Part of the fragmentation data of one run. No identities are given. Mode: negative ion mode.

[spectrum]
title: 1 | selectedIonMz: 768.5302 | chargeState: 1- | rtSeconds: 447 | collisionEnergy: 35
86.077[7]
90.038[7]
128.029[10]
139.953[11]
156.825[13]
192.820[13]
204.977[13]
208.099[13]
243.941[16]
244.987[14]
255.231[43]
325.861[16]
510.949[21]
667.097[20]
678.273[15]
716.576[100]
718.533[35]
762.617[18]

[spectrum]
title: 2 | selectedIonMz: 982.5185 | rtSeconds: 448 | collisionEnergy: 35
112.985[75]
114.084[54]
126.082[45]
167.915[57]
200.869[67]
247.003[75]
924.828[100]
966.470[88]

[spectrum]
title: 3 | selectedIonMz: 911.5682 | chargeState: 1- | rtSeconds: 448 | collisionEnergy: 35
104.968[4]
112.985[100]
135.105[3]
168.042[8]
180.972[18]
202.025[5]
230.904[4]
315.760[4]
400.754[5]
509.801[5]
583.854[6]
715.573[64]
775.592[6]

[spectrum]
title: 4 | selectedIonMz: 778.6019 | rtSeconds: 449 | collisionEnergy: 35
168.042[9]
169.045[3]
170.047[2]
255.231[100]
480.308[2]
716.578[5]
717.580[7]
718.536[58]
718.586[45]

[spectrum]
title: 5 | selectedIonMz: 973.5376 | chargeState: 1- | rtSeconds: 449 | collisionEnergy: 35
111.874[5]
146.960[22]
154.898[7]
174.955[100]
185.172[6]
216.064[8]
242.942[28]
296.334[7]
409.144[8]
432.794[7]
507.291[7]
684.109[8]
692.031[7]
795.560[16]

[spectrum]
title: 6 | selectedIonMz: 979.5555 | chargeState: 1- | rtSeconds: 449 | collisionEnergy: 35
98.970[6]
100.058[6]
112.985[100]
114.046[6]
119.021[7]
128.137[7]
170.173[8]
180.972[18]
182.160[9]
183.107[9]
248.959[29]
289.336[10]
715.572[15]
766.386[11]
798.963[11]

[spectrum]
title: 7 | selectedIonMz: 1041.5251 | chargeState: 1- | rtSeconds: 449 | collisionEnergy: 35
101.073[6]
125.838[9]
146.960[17]
174.955[100]
181.221[12]
242.942[29]
294.919[11]
513.949[13]
532.570[11]
632.614[14]

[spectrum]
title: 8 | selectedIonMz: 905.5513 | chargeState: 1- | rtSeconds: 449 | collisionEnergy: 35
146.960[52]
171.902[6]
174.955[100]
262.757[8]
348.357[7]
374.081[7]
629.985[7]
633.749[7]
671.215[8]
713.968[7]
880.890[7]
881.164[7]

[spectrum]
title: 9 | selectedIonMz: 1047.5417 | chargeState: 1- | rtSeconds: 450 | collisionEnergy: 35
109.880[13]
112.011[11]
112.985[100]
116.048[11]
135.106[15]
235.221[17]
248.959[58]
287.223[17]
312.335[17]
369.854[21]
412.423[18]
435.929[20]
568.698[20]
894.523[21]

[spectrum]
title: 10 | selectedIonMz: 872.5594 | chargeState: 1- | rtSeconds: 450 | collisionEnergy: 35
93.075[19]
101.092[20]
112.985[100]
119.897[21]
121.978[22]
144.819[25]
145.056[31]
206.185[34]
315.068[32]
394.682[33]
579.547[35]
704.293[36]

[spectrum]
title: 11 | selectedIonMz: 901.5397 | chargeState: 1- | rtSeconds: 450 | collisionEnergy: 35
93.936[23]
102.956[87]
104.910[20]
104.936[21]
104.940[25]
104.949[29]
118.057[31]
119.851[24]
131.865[29]
189.920[33]
280.074[38]
309.325[39]
366.050[33]
430.089[44]
525.816[51]
528.692[34]
683.336[37]
715.569[100]
840.345[37]
842.380[42]

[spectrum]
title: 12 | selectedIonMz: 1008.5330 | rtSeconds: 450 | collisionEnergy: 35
112.846[50]
193.116[78]
319.292[87]
428.929[78]
443.449[80]
968.348[100]

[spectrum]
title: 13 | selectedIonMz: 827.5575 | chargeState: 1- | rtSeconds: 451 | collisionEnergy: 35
96.933[3]
96.959[17]
96.962[3]
104.885[3]
168.042[11]
293.060[6]
453.496[6]
767.604[100]
827.556[11]

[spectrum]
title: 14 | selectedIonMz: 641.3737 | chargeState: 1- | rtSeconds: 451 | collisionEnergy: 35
104.850[22]
129.047[20]
168.912[23]
203.879[26]
246.884[19]
272.829[20]
315.257[23]
464.273[29]
465.272[94]
472.193[23]
506.322[33]
507.320[49]
588.021[20]
597.368[100]

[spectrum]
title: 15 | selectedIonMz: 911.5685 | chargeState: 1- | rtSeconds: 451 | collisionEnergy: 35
102.902[6]
104.894[6]
112.985[100]
113.972[5]
121.896[6]
150.120[8]
161.908[7]
168.920[7]
176.989[8]
180.972[21]
200.782[8]
271.176[8]
292.043[9]
449.473[11]
466.025[8]
613.108[9]
647.307[9]
715.574[61]

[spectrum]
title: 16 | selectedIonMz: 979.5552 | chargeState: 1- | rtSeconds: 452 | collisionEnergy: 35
104.959[16]
110.087[16]
112.985[100]
112.989[15]
115.964[15]
211.211[23]
248.960[26]
258.768[23]
348.937[22]
455.851[22]
533.901[23]
574.129[27]
641.267[23]

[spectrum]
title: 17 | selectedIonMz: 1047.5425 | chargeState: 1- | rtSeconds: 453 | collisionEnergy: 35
112.985[100]
125.091[48]
136.052[46]
296.734[67]
349.375[62]
354.118[68]
355.183[71]
428.151[79]
428.990[66]
481.063[56]
989.466[64]

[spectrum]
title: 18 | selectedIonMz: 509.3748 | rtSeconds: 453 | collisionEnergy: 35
174.955[60]
185.867[17]
211.900[15]
301.357[15]
304.913[100]
372.192[14]

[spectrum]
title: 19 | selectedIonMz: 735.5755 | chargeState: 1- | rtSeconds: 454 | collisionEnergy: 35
104.894[47]
111.104[55]
112.985[56]
116.103[66]
119.087[62]
125.096[100]
135.952[73]
139.006[73]
142.850[64]
146.924[72]
152.865[66]
170.923[80]
181.147[76]
200.184[76]
240.225[79]
281.249[90]
638.260[97]
676.445[95]

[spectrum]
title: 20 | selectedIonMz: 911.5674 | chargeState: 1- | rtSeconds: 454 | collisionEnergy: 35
97.039[25]
112.979[31]
112.985[100]
139.956[41]
189.072[40]
278.188[46]
304.816[48]
631.642[58]

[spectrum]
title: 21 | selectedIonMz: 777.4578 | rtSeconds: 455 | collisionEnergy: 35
87.008[11]
105.119[5]
121.160[5]
123.930[5]
144.091[6]
144.136[6]
160.100[6]
168.042[12]
205.816[8]
253.959[9]
267.327[8]
281.079[8]
290.088[15]
326.384[7]
455.041[9]
581.181[8]
716.580[14]
717.579[100]
777.458[55]

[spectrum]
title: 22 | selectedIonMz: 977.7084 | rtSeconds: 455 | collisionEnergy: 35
134.878[10]
159.016[14]
159.024[13]
241.216[59]
286.085[15]
309.278[100]
317.148[15]
397.133[30]
418.778[15]
441.659[15]
470.044[17]
620.154[16]
621.348[23]
689.407[23]
826.528[17]
977.704[27]

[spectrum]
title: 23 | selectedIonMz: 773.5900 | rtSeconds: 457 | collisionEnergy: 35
100.933[6]
110.044[4]
114.000[4]
158.974[8]
263.821[6]
279.231[8]
336.371[6]
462.284[32]
463.286[44]
507.671[6]
594.381[25]
595.383[100]
626.320[7]
727.480[64]
773.598[10]

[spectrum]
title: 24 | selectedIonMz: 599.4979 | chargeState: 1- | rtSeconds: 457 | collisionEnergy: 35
89.863[22]
97.911[28]
289.297[25]
463.272[100]
553.179[26]
553.324[53]

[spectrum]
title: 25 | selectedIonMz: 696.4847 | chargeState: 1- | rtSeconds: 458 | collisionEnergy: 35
100.933[79]
115.920[37]
118.075[16]
158.975[100]
183.123[15]
214.096[15]
278.919[13]
447.447[15]
450.012[14]
475.213[15]
561.714[14]
605.257[14]
649.514[17]

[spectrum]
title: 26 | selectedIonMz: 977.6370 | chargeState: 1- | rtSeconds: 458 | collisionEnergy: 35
126.020[21]
241.216[50]
248.752[23]
309.278[100]
454.085[25]
488.574[25]
621.350[34]
639.198[22]
643.840[24]
892.383[27]
899.703[24]

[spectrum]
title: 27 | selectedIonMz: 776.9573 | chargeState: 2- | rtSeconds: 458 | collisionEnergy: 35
141.598[4]
147.297[7]
147.306[12]
147.316[16]
147.325[9]
147.334[8]
147.378[5]
168.042[8]
173.405[37]
222.196[5]
244.895[5]
290.087[6]
366.510[6]
659.057[5]
715.577[5]
716.577[100]
730.482[8]
776.956[36]
961.607[6]
1008.399[5]
1219.822[6]
1223.905[6]

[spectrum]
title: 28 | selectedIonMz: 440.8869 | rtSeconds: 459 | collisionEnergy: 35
78.015[9]
146.960[34]
156.957[10]
173.963[9]
174.955[100]
177.146[9]
236.854[12]
304.913[58]
317.390[10]

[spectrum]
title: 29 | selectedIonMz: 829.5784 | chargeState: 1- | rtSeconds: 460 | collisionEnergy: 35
111.074[13]
126.089[18]
150.093[17]
281.246[31]
297.812[22]
391.943[22]
433.797[22]
523.303[22]
526.876[27]
631.570[24]
761.587[43]
769.612[100]
790.601[25]
829.575[72]

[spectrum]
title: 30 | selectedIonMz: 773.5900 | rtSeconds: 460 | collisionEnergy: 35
88.902[3]
95.920[5]
99.047[4]
100.933[7]
115.920[4]
122.880[4]
128.984[4]
129.074[5]
129.080[4]
157.867[6]
158.974[10]
159.837[5]
281.246[7]
398.023[7]
462.284[43]
463.286[58]
594.381[23]
595.383[100]
727.480[74]

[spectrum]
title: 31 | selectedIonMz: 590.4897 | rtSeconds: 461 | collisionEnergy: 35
81.014[65]
117.893[64]
129.835[77]
135.998[75]
467.032[80]
564.071[72]
590.490[100]

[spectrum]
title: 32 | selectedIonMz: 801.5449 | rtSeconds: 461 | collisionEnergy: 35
141.860[3]
158.974[3]
168.042[12]
349.204[3]
406.858[3]
430.253[3]
466.106[3]
496.884[3]
636.930[3]
645.190[3]
656.144[3]
678.181[3]
741.588[100]

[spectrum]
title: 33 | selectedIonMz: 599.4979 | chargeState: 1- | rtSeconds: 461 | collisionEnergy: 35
174.956[41]
183.903[36]
186.109[44]
186.781[33]
221.973[32]
454.230[37]
463.271[100]
553.321[44]

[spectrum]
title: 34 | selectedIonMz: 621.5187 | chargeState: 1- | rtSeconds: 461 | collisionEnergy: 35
84.008[100]
104.957[21]
136.017[23]
144.192[26]
211.063[28]
283.817[25]
351.181[48]
389.327[31]
536.503[60]
545.586[30]
578.142[27]

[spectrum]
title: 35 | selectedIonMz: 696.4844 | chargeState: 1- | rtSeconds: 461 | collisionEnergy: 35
99.925[2]
100.933[100]
115.920[48]
116.928[2]
158.975[95]
381.188[2]
458.390[2]
544.332[3]
663.514[2]

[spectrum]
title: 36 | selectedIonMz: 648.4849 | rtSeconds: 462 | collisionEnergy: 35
104.870[11]
110.975[100]
112.985[17]
119.157[9]
180.862[10]
186.050[9]
480.294[20]
612.392[17]

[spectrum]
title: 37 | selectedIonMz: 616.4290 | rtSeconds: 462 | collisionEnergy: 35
78.918[21]
114.090[2]
130.042[2]
182.225[3]
240.008[3]
308.795[3]
310.181[3]
375.237[14]
462.285[10]
480.295[100]
520.493[2]
546.113[2]
552.339[5]
554.313[8]
570.345[54]

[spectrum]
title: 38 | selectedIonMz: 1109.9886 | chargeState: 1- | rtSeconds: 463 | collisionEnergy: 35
105.017[6]
109.856[4]
110.867[4]
121.011[5]
127.148[5]
178.214[7]
405.161[7]
459.363[8]
471.707[9]
538.782[8]
572.479[100]
626.556[8]
701.909[8]
723.123[8]
763.758[7]
811.963[7]
825.049[7]

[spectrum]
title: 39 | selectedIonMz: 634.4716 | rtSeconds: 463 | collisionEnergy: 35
78.959[15]
79.958[6]
96.959[100]
96.969[25]
102.904[7]
546.216[7]

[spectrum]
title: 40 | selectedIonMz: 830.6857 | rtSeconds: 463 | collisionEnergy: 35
90.126[4]
97.111[4]
218.848[6]
220.145[15]
221.153[46]
236.104[61]
242.868[7]
244.800[7]
279.231[77]
281.246[9]
283.263[31]
293.174[54]
319.810[7]
385.006[8]
385.033[8]
397.709[7]
413.026[8]
453.447[7]
484.021[7]
544.794[7]
614.123[7]
770.567[100]
793.284[8]

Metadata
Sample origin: Homo sapiens
Acquired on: Obitrap ID-X Tribrid
Sample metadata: time: 2-10 days (fresh, pre-placement); method: HILIC, negative ESI, metabolomics; material: tibial bone; decomposition stage: Fresh; clinical group: deceased body donor
Data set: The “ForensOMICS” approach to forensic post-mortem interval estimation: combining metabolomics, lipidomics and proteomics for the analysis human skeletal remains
